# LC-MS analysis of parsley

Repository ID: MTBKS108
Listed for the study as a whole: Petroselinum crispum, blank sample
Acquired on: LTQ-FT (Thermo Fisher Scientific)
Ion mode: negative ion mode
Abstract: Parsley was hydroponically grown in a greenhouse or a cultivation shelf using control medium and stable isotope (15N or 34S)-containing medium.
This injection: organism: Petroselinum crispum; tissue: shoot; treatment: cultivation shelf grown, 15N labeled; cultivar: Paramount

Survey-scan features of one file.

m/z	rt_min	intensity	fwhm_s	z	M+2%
489.1978	46.91	4.3e4	30	1	-
801.4132	46.91	3.2e4	17	1	-
1067.3272	46.94	2.8e4	15	1	-
459.2236	46.97	6.9e4	21	-	-
547.2764	46.97	2.9e4	15	1	-
669.2406	46.97	2.8e4	13	-	-
457.2080	46.97	2.7e4	21	-	-
1021.3571	46.97	2.6e4	21	-	-
614.1572	46.97	2.3e4	9	-	-
593.2816	47.00	8.6e4	17	1	-
1107.3582	47.00	4.8e4	13	1	18
735.2140	47.00	4.8e4	15	1	-
599.2561	47.00	3.8e4	15	1	-
475.1246	47.00	2.7e4	19	-	-
1213.2909	47.03	7.2e4	19	1	30
545.1305	47.03	4.7e4	15	-	-
677.2657	47.03	4.1e4	20	1	-
573.1828	47.06	4.6e4	22	1	-
1099.2227	47.06	3.8e4	12	1	-
1097.3376	47.06	3.7e4	14	1	21
589.2505	47.06	3.3e4	18	1	-
885.2302	47.06	2.3e4	12	1	-
577.2869	47.10	9.2e4	24	1	-
477.1039	47.13	4.1e4	29	-	-
497.1665	47.13	3.7e4	20	1	-
679.3542	47.13	3.3e4	27	1	-
690.9125	47.13	2.4e4	23	-	-
569.3542	47.21	4.1e4	18	1	-
633.1824	47.24	6.2e4	16	1	-
979.3106	47.24	4.2e4	18	1	14
1009.3201	47.24	3.1e4	14	1	-
1003.4614	47.24	2.8e4	36	-	-
375.1345	47.24	2.5e4	16	-	-
791.3033	47.24	2.5e4	14	1	-
583.1668	47.24	2.2e4	16	1	-
529.1387	47.24	2.0e4	16	-	-
831.3294	47.27	8.1e4	14	1	9
547.1131	47.27	4.5e4	17	1	-
549.1827	47.27	3.8e4	18	1	-
665.1357	47.27	2.5e4	33	1	-
415.1609	47.30	6.6e4	18	1	-
571.2609	47.30	6.5e4	35	1	-
371.1711	47.30	6.2e4	15	1	-
821.2511	47.30	5.3e4	13	1	-
551.2711	47.30	2.8e4	13	1	-
929.4241	47.33	8.7e4	28	1	-
735.3080	47.33	2.2e4	15	1	-
637.2137	47.33	2.2e4	18	-	-
1025.2589	47.33	2.1e4	13	1	-
853.3716	47.36	8.3e4	23	1	-
995.2471	47.36	3.8e4	13	1	-
861.3766	47.36	3.4e4	11	1	-
721.1254	47.40	4.0e4	19	1	-
909.2101	47.40	3.5e4	11	1	-
565.1196	47.40	2.6e4	15	-	-
877.3135	47.40	2.2e4	9	-	-
669.2400	47.43	4.8e4	22	1	-
445.2080	47.43	3.4e4	15	-	-
523.1824	47.43	3.2e4	19	1	-
1113.3780	47.45	5.1e4	12	1	-
519.2084	47.45	5.0e4	16	-	-
559.1668	47.45	3.8e4	14	1	-
421.2080	47.45	2.2e4	12	-	-
680.2736	47.49	5.5e4	14	-	-
831.2936	47.49	3.2e4	14	-	-
571.2399	47.49	2.2e4	16	-	-
883.3825	47.52	1.0e5	21	1	-
927.4088	47.52	4.2e4	23	1	-
889.4305	47.52	4.1e4	15	1	-
905.3429	47.52	4.0e4	11	-	-
679.1516	47.52	3.9e4	13	-	-
679.2550	47.52	3.4e4	18	-	-
1061.3743	47.52	3.4e4	15	1	-
465.1982	47.52	2.8e4	13	-	-
1203.4389	47.52	2.5e4	8	-	-
1213.2918	47.56	7.7e4	16	1	-
933.4195	47.56	3.9e4	11	-	-
887.4145	47.56	3.0e4	18	-	-
649.2920	47.56	2.9e4	11	-	-
865.1952	47.56	2.9e4	11	2	-
1147.3738	47.56	2.6e4	9	1	-
969.4554	47.56	2.4e4	8	-	-
1244.3068	47.56	2.3e4	13	-	-
885.4013	47.56	2.2e4	17	-	-
407.1115	47.56	2.1e4	16	-	-
601.2354	47.60	1.0e5	13	1	-
1331.4201	47.60	8.0e4	16	1	52
993.4765	47.60	6.9e4	13	1	-
1148.5011	47.60	3.7e4	11	-	-
941.4242	47.60	3.1e4	13	1	-
671.2771	47.60	2.7e4	11	-	-
1095.3581	47.60	2.5e4	25	1	-
591.1932	47.60	2.5e4	11	-	-
987.5394	47.60	2.4e4	15	-	-
877.3488	47.60	2.1e4	15	-	-
919.3233	47.64	9.0e4	11	1	-
1303.3136	47.64	7.5e4	9	1	-
911.4148	47.64	6.5e4	11	-	-
815.3556	47.64	6.2e4	13	1	-
681.3700	47.64	4.4e4	18	1	-
939.3723	47.64	4.1e4	11	-	-
1381.8288	47.64	4.1e4	11	-	-
841.4088	47.64	4.1e4	13	1	-
931.2164	47.64	3.7e4	13	-	-
1149.5925	47.64	3.7e4	9	-	-
1013.4087	47.64	3.6e4	11	-	-
1195.3397	47.64	3.3e4	9	-	-
1175.4048	47.64	3.3e4	13	-	-
606.1415	47.64	3.1e4	13	-	-
575.1987	47.64	2.9e4	17	-	-
1041.4062	47.64	2.5e4	13	-	-
368.4997	47.64	2.4e4	56	-	-
877.4294	47.64	2.2e4	11	-	-
881.3672	47.64	2.1e4	15	-	-
1117.3171	47.67	5.9e4	11	1	-
1190.2689	47.67	3.0e4	16	2	-
777.2250	47.71	1.1e5	13	1	-
1301.7983	47.71	6.3e4	39	-	-
1255.3059	47.71	4.1e4	16	1	-
615.1932	47.71	3.5e4	20	-	-
997.2843	47.75	7.6e4	13	1	-
976.7240	47.75	6.9e4	43	-	-
1101.2514	47.75	6.3e4	13	1	-
1354.0206	47.75	5.0e4	103	-	-
518.0922	47.75	3.7e4	20	-	-
1069.3432	47.75	2.9e4	13	-	-
921.2446	47.75	2.6e4	22	-	-
564.2807	47.75	2.6e4	85	-	-
1121.2993	47.78	7.9e4	16	1	-
614.1546	47.78	7.5e4	30	-	-
552.7407	47.78	4.8e4	22	-	-
789.6229	47.78	4.7e4	19	-	-
129.8302	47.78	3.7e4	19	-	-
1059.3585	47.78	3.7e4	26	-	-
649.1039	47.78	3.5e4	26	-	-
974.1661	47.78	2.8e4	13	2	-
502.4913	47.78	2.6e4	30	-	-
345.4649	47.78	2.6e4	27	-	-
649.1764	47.78	2.4e4	13	-	-
747.8707	47.78	2.0e4	22	-	-
690.9563	47.82	5.9e4	22	-	-
974.6816	47.82	4.8e4	39	-	-
502.5180	47.82	2.5e4	24	-	-
750.2112	47.86	1.1e5	92	-	-
839.1708	47.86	6.8e4	46	-	-
751.7793	47.86	4.7e4	54	-	-
560.7616	47.86	3.9e4	58	-	-
561.6373	47.86	3.9e4	56	-	-
517.3477	47.86	3.8e4	97	-	-
450.5077	47.86	3.8e4	54	-	-
1299.6180	47.86	2.9e4	24	1	-
368.5052	47.86	2.8e4	35	-	-
449.9441	47.86	2.7e4	106	-	-
481.7811	47.86	2.6e4	97	-	-
1299.5668	47.86	2.1e4	22	-	-
1120.6257	47.89	1.1e5	41	-	-
561.1991	47.89	9.7e4	95	-	-
562.0761	47.89	9.3e4	97	-	-
1124.1282	47.89	8.9e4	58	-	-
1127.6530	47.89	8.3e4	50	-	-
1122.3741	47.89	7.9e4	52	-	-
847.0770	47.89	6.9e4	54	-	-
518.4664	47.89	6.3e4	54	-	-
483.7250	47.89	6.1e4	94	-	-
614.1666	47.89	6.0e4	26	-	-
1125.8881	47.89	5.7e4	58	-	-
479.8526	47.89	5.4e4	66	-	-
559.4532	47.89	5.0e4	95	-	-
1105.4831	47.89	5.0e4	15	-	-
519.5899	47.89	4.6e4	56	-	-
520.7184	47.89	4.1e4	94	-	-
840.1508	47.89	4.0e4	52	-	-
502.4965	47.89	3.4e4	26	-	-
1129.4246	47.89	3.4e4	54	-	-
1118.8809	47.89	3.3e4	20	-	-
960.9702	47.89	3.1e4	60	-	-
844.0945	47.89	2.7e4	108	-	-
325.1464	47.89	2.4e4	37	-	-
527.0746	47.89	2.3e4	31	-	-
481.4587	47.89	2.3e4	33	-	-
649.0727	47.89	2.1e4	17	-	-
612.6506	47.93	1.2e5	94	-	-
519.2149	47.93	1.1e5	95	1	-
962.2556	47.93	1.0e5	97	-	-
516.9758	47.93	9.7e4	96	-	-
677.0280	47.93	9.5e4	54	-	-
560.3247	47.93	8.9e4	97	-	-
747.0944	47.93	8.8e4	97	-	-
518.8404	47.93	7.5e4	52	-	-
1301.2109	47.93	7.4e4	11	1	-
675.7558	47.93	7.0e4	92	-	-
673.2260	47.93	6.9e4	92	-	-
563.8385	47.93	6.9e4	97	-	-
846.0803	47.93	6.5e4	52	-	-
1381.8436	47.93	6.2e4	28	-	-
674.4884	47.93	5.7e4	48	-	-
1348.9413	47.93	5.5e4	46	-	-
1343.9020	47.93	5.4e4	41	-	-
483.0752	47.93	5.2e4	95	-	-
841.1335	47.93	5.0e4	41	-	-
518.0931	47.93	5.0e4	35	-	-
613.6961	47.93	4.9e4	94	-	-
552.7474	47.93	4.7e4	15	-	-
520.3416	47.93	4.2e4	50	-	-
1108.2804	47.93	3.9e4	19	-	-
1299.3694	47.93	3.4e4	17	1	44
480.1728	47.93	3.3e4	95	-	-
559.8886	47.93	3.2e4	58	-	-
517.5955	47.93	3.0e4	41	-	-
345.4698	47.93	3.0e4	21	-	-
611.6087	47.93	2.9e4	64	-	-
448.2618	47.93	2.6e4	58	-	-
501.0162	47.93	2.1e4	17	-	-
649.1189	47.96	8.3e4	36	-	-
481.1365	47.96	7.7e4	97	-	-
610.5704	47.96	6.6e4	97	-	-
690.9342	47.96	5.3e4	32	-	-
614.1826	47.96	5.3e4	48	-	-
845.0862	47.96	5.3e4	52	-	-
615.7977	47.96	5.2e4	54	-	-
482.1039	47.96	5.1e4	64	-	-
482.4273	47.96	4.3e4	60	-	-
562.5156	47.96	4.2e4	39	-	-
516.2337	47.96	2.9e4	99	-	-
451.0727	47.96	2.7e4	86	-	-
502.5103	47.96	2.6e4	39	-	-
450.7900	47.96	2.4e4	24	-	-
750.9941	47.96	2.4e4	50	-	-
517.4716	47.96	2.3e4	10	-	-
1033.2838	48.00	1.1e5	19	1	-
690.9444	48.00	6.7e4	45	-	-
1105.4981	48.00	5.0e4	17	-	-
966.1328	48.00	4.7e4	60	-	-
480.4937	48.00	4.5e4	101	-	-
480.8148	48.00	3.7e4	60	-	-
502.5047	48.00	3.5e4	41	-	-
649.1646	48.00	3.1e4	43	-	-
345.4763	48.00	3.0e4	35	-	-
516.7281	48.00	2.9e4	54	-	-
368.5086	48.00	2.8e4	26	-	-
520.9697	48.00	2.4e4	36	-	-
749.4295	48.00	2.3e4	96	-	-
679.3526	48.00	2.3e4	32	-	-
967.4325	48.03	9.7e4	60	-	-
748.6495	48.03	8.7e4	90	-	-
959.6880	48.03	8.7e4	100	-	-
614.1756	48.03	7.2e4	30	-	-
552.7561	48.03	5.5e4	32	-	-
789.6519	48.03	4.9e4	43	-	-
671.9679	48.03	4.1e4	94	-	-
564.7239	48.03	3.8e4	52	-	-
608.1595	48.03	3.2e4	33	-	-
425.2032	48.03	3.0e4	24	-	-
975.1837	48.03	3.0e4	39	-	-
520.0907	48.03	2.8e4	52	-	-
325.1554	48.03	2.4e4	58	-	-
975.1689	48.03	2.3e4	34	-	-
1108.3089	48.07	3.6e4	15	-	-
745.5455	48.07	3.0e4	46	-	-
957.1336	48.07	2.4e4	41	-	-
1299.6272	48.10	3.4e4	34	3	-
450.2256	48.10	2.1e4	33	-	-
1171.4816	48.14	3.0e4	21	-	-
649.1235	48.18	9.6e4	11	1	-
649.1586	48.18	7.4e4	41	-	-
1299.7344	48.18	6.3e4	28	1	-
605.3177	48.18	3.3e4	11	-	-
1118.8841	48.18	2.7e4	42	-	-
1015.4252	48.18	2.2e4	13	-	-
605.1388	48.21	5.9e4	13	1	-
974.1790	48.21	5.2e4	23	-	-
129.8305	48.21	3.8e4	19	-	-
567.3389	48.21	3.2e4	32	-	-
977.2247	48.21	2.8e4	25	-	-
649.0951	48.21	2.2e4	41	-	-
783.1623	48.25	1.1e5	28	1	-
999.2995	48.25	9.0e4	15	1	-
345.4784	48.25	3.2e4	39	-	-
712.1363	48.25	2.8e4	17	-	-
685.1169	48.25	2.1e4	15	-	-
394.8315	48.25	2.1e4	15	-	-
1141.3649	48.28	6.2e4	13	1	-
533.0939	48.28	5.3e4	15	-	-
552.7632	48.28	5.2e4	48	-	-
1381.8651	48.28	4.6e4	15	-	-
857.2253	48.28	2.7e4	11	-	-
929.4243	48.28	2.6e4	19	-	-
853.3721	48.28	2.5e4	15	-	-
907.2522	48.28	2.4e4	21	-	-
921.2546	48.28	2.1e4	13	-	-
719.1829	48.32	9.3e4	15	1	-
1183.2453	48.32	4.8e4	11	-	-
941.2632	48.32	3.9e4	15	-	-
639.2293	48.32	2.7e4	11	-	-
448.5414	48.32	2.1e4	46	-	-
649.1832	48.32	2.1e4	47	-	-
417.1768	48.36	4.6e4	15	-	-
489.1977	48.36	2.3e4	36	-	-
831.2203	48.36	2.2e4	11	-	-
1247.3636	48.39	7.5e4	13	1	20
948.7526	48.39	3.0e4	15	-	-
1059.3611	48.39	2.9e4	12	1	-
1093.3417	48.39	2.2e4	21	-	-
609.1466	48.39	2.2e4	25	-	-
419.1924	48.39	2.1e4	19	-	-
1147.3765	48.43	2.4e4	18	-	-
641.2008	48.43	2.3e4	27	-	-
455.2136	48.43	2.2e4	14	-	-
1095.3226	48.46	9.2e4	12	1	-
1329.2367	48.46	4.3e4	18	1	-
789.6374	48.46	2.8e4	20	-	-
1330.2114	48.46	2.2e4	16	-	-
971.2740	48.46	2.2e4	10	-	-
1097.3742	48.46	2.1e4	12	-	-
682.1602	48.49	8.3e4	8	-	-
1111.2601	48.49	4.8e4	16	1	-
631.2246	48.49	2.9e4	17	-	-
1053.4143	48.49	2.7e4	8	-	-
921.3048	48.49	2.2e4	14	-	-
813.1737	48.53	8.3e4	16	1	-
1359.8163	48.53	8.0e4	12	1	-
551.1984	48.53	6.3e4	14	1	-
679.1259	48.53	4.4e4	20	-	-
411.2025	48.53	4.1e4	14	-	-
1185.3552	48.53	3.6e4	10	-	-
911.3938	48.53	3.5e4	10	-	-
809.2149	48.53	3.3e4	22	-	-
679.1163	48.53	2.2e4	8	-	-
457.2081	48.56	7.0e4	16	-	-
455.1926	48.56	3.6e4	12	-	-
1360.2173	48.56	2.6e4	8	1	-
1095.3594	48.56	2.3e4	12	1	-
445.2082	48.59	3.5e4	10	-	-
635.1467	48.59	2.4e4	18	-	-
827.2977	48.59	2.3e4	8	-	-
545.1880	48.62	1.0e5	12	-	-
625.3082	48.62	4.0e4	20	-	-
1243.3020	48.62	3.6e4	16	1	-
845.3099	48.62	3.2e4	33	-	-
878.2122	48.62	2.6e4	12	2	-
755.4083	48.62	2.5e4	14	-	-
1125.3672	48.66	8.5e4	16	1	-
927.3149	48.66	7.6e4	12	1	-
1179.3431	48.66	5.1e4	10	1	-
843.2947	48.66	4.2e4	14	-	-
552.7710	48.66	3.6e4	20	-	-
633.1830	48.66	2.9e4	16	-	-
1364.3270	48.66	2.3e4	22	-	-
502.5216	48.66	2.1e4	24	-	-
179.0709	48.70	2.7e4	18	-	-
921.2427	48.70	2.5e4	30	-	-
561.1461	48.73	7.0e4	24	-	-
430.1433	48.73	4.0e4	12	-	-
893.2158	48.73	3.6e4	22	2	-
179.0715	48.73	3.4e4	20	-	-
1105.5141	48.73	3.3e4	22	-	-
635.1480	48.73	2.9e4	8	-	-
1381.8364	48.77	4.1e4	16	-	-
1107.2190	48.77	3.4e4	20	1	-
502.4999	48.77	2.4e4	26	-	-
325.1522	48.77	2.3e4	74	-	-
345.4692	48.77	2.0e4	24	-	-
614.1794	48.80	5.3e4	24	-	-
473.1302	48.80	4.4e4	20	-	-
871.3239	48.80	3.5e4	14	-	-
789.6534	48.80	3.4e4	14	-	-
345.4796	48.80	2.9e4	26	-	-
679.1777	48.80	2.2e4	40	-	-
1359.2411	48.82	9.1e4	42	1	29
1360.2234	48.82	5.0e4	21	-	-
787.2673	48.82	4.5e4	16	1	-
1381.8661	48.82	3.8e4	27	-	-
1283.3912	48.82	3.5e4	14	1	-
502.5126	48.82	3.2e4	31	-	-
993.2901	48.82	2.8e4	12	-	-
368.5102	48.82	2.5e4	35	-	-
325.1574	48.82	2.2e4	37	-	-
750.9941	48.82	2.1e4	32	-	-
875.3550	48.85	1.0e5	11	1	-
493.2291	48.85	6.9e4	15	-	-
1127.3797	48.85	3.2e4	28	1	-
856.2221	48.85	2.9e4	16	-	-
562.1495	48.85	2.1e4	18	-	-
552.7632	48.89	5.2e4	13	-	-
1201.4959	48.89	2.9e4	8	-	-
135.8327	48.89	2.5e4	36	-	-
894.2208	48.89	2.4e4	17	-	-
517.5958	48.89	2.1e4	54	-	-
679.1282	48.92	6.0e4	40	1	-
949.4664	48.92	4.1e4	11	1	-
567.3387	48.92	4.1e4	12	-	-
637.1677	48.96	7.4e4	52	-	-
679.1710	48.96	4.4e4	38	-	-
767.3704	48.96	3.0e4	23	-	-
368.5127	48.96	2.6e4	10	-	-
1118.8830	48.96	2.1e4	29	-	-
614.1921	48.99	4.7e4	14	-	-
1171.3742	48.99	3.7e4	12	-	-
1105.5197	48.99	3.2e4	8	-	-
683.1613	48.99	2.4e4	16	-	-
